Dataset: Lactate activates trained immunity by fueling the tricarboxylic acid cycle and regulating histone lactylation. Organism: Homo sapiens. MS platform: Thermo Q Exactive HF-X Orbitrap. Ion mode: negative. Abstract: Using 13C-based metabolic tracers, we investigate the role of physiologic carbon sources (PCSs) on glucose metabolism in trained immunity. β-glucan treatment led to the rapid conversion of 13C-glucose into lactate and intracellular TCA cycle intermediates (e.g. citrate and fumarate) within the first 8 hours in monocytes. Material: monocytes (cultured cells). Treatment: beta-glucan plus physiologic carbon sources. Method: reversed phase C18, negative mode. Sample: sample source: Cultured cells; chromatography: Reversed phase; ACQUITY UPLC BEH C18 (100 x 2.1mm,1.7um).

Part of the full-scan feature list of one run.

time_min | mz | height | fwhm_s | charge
10.40 | 83.0683 | 5.7e4 | 3 | -
10.40 | 582.5104 | 5.7e4 | 8 | 1
10.40 | 376.9272 | 5.6e4 | 6 | 1
10.40 | 483.2811 | 5.3e4 | 5 | -
10.40 | 419.3196 | 4.8e4 | 5 | -
10.40 | 596.3566 | 4.0e4 | 3 | -
10.40 | 682.5131 | 3.9e4 | 3 | -
10.40 | 453.2708 | 3.8e4 | 5 | -
10.40 | 269.2120 | 3.6e4 | 162 | 1
10.40 | 638.5742 | 3.3e4 | 9 | -
10.40 | 572.4815 | 2.9e4 | 5 | -
10.40 | 695.5263 | 2.8e4 | 3 | -
10.40 | 332.9344 | 2.3e4 | 2 | -
10.40 | 329.6066 | 2.2e4 | 2 | -
10.40 | 683.5078 | 2.2e4 | 6 | 1
10.40 | 328.1684 | 2.1e4 | 5 | -
10.40 | 369.2511 | 1.9e4 | 7 | -
10.40 | 136.0405 | 1.9e4 | 6 | -
10.40 | 106.9120 | 1.8e4 | 5 | -
10.40 | 151.0613 | 1.8e4 | 22 | -
10.40 | 868.6112 | 1.8e4 | 14 | -
10.40 | 708.5294 | 1.7e4 | 5 | -
10.40 | 305.2394 | 1.6e4 | 3 | -
10.40 | 329.2398 | 1.4e4 | 2 | -
10.40 | 173.1184 | 1.3e4 | 13 | -
10.40 | 88.2888 | 1.3e4 | 3 | -
10.40 | 166.9825 | 1.3e4 | 4 | -
10.40 | 451.2914 | 1.3e4 | 7 | -
10.40 | 73.2953 | 1.3e4 | 18 | -
10.40 | 509.2662 | 1.2e4 | 6 | -
10.40 | 882.5252 | 1.2e4 | 6 | -
10.40 | 437.2755 | 1.1e4 | 11 | -
10.40 | 125.0357 | 1.1e4 | 9 | -
10.40 | 185.1183 | 1.0e4 | 6 | -
10.40 | 616.5258 | 1.0e4 | 8 | -
10.41 | 844.5429 | 1.7e4 | 11 | -
10.41 | 910.5557 | 1.7e4 | 9 | -
10.41 | 209.0666 | 1.6e4 | 15 | -
10.41 | 435.2782 | 1.2e4 | 19 | -
10.42 | 548.2960 | 7.0e4 | 3 | 1
10.42 | 120.0793 | 5.3e4 | 4 | -
10.42 | 914.5578 | 1.3e4 | 12 | -
10.43 | 120.3301 | 1.1e4 | 2 | -
10.44 | 391.2733 | 1.6e4 | 10 | -
10.44 | 309.2797 | 1.3e4 | 5 | -
10.45 | 405.2676 | 2.0e5 | 42 | -
10.45 | 269.2484 | 5.3e4 | 5 | -
10.45 | 377.3152 | 1.6e4 | 5 | -
10.46 | 377.2353 | 1.0e4 | 9 | -
10.47 | 636.3507 | 5.9e4 | 4 | 1
10.47 | 508.3402 | 3.0e4 | 4 | 1
10.47 | 142.0927 | 2.2e4 | 4 | -
10.47 | 704.3396 | 1.1e4 | 4 | -
10.48 | 75.0087 | 7.6e4 | 24 | -
10.48 | 494.3249 | 1.9e4 | 4 | -
10.48 | 558.3338 | 1.1e4 | 3 | -
10.49 | 319.2642 | 5.6e4 | 4 | 1
10.49 | 435.2877 | 5.2e4 | 3 | 1
10.50 | 377.2591 | 8.3e4 | 12 | 1
10.50 | 765.5207 | 1.1e4 | 11 | -
10.51 | 506.3244 | 6.8e4 | 4 | 1
10.51 | 327.2904 | 2.2e4 | 4 | -
10.52 | 353.2696 | 1.5e4 | 5 | -
10.52 | 159.1028 | 1.1e4 | 145 | -
10.52 | 199.0976 | 9.9e3 | 150 | -
10.53 | 805.5611 | 9.0e4 | 17 | -
10.53 | 639.5401 | 8.9e4 | 4 | -
10.53 | 640.5442 | 6.0e4 | 5 | 1
10.53 | 375.2518 | 5.1e4 | 5 | 1
10.53 | 592.8657 | 3.9e4 | 29 | -
10.53 | 76.8174 | 2.6e4 | 5 | -
10.53 | 830.4975 | 2.0e4 | 7 | -
10.53 | 653.5559 | 1.8e4 | 5 | 1
10.53 | 418.2994 | 1.8e4 | 3 | -
10.54 | 269.2484 | 1.6e5 | 4 | 1
10.54 | 115.9208 | 8.1e4 | 4 | -
10.55 | 508.2810 | 1.2e4 | 3 | -
10.55 | 806.5641 | 2.6e4 | 18 | 1
10.55 | 594.3778 | 2.4e4 | 4 | 1
10.55 | 345.2828 | 1.4e4 | 21 | -
10.55 | 749.5148 | 1.1e4 | 10 | -
10.56 | 804.5577 | 1.7e5 | 18 | -
10.56 | 165.9792 | 8.7e4 | 60 | -
10.56 | 650.5740 | 4.1e4 | 22 | 1
10.57 | 145.0507 | 3.0e4 | 27 | -
10.57 | 391.3035 | 1.7e4 | 13 | -
10.57 | 378.2903 | 9.8e3 | 11 | -
10.58 | 689.5569 | 2.2e4 | 4 | 1
10.59 | 449.3032 | 7.3e4 | 4 | 1
10.59 | 425.2668 | 1.1e4 | 4 | -
10.60 | 353.3060 | 2.2e4 | 4 | -
10.61 | 372.3120 | 3.9e4 | 3 | -
10.61 | 165.0409 | 2.3e4 | 3 | -
10.61 | 771.5211 | 1.2e4 | 10 | -
10.61 | 377.2308 | 1.1e4 | 4 | -
10.62 | 918.5504 | 4.1e4 | 14 | 1
10.64 | 834.5314 | 6.6e4 | 14 | -
10.65 | 363.2514 | 1.1e4 | 4 | -
10.66 | 627.5405 | 1.2e4 | 4 | -
10.67 | 803.5822 | 1.2e4 | 24 | -
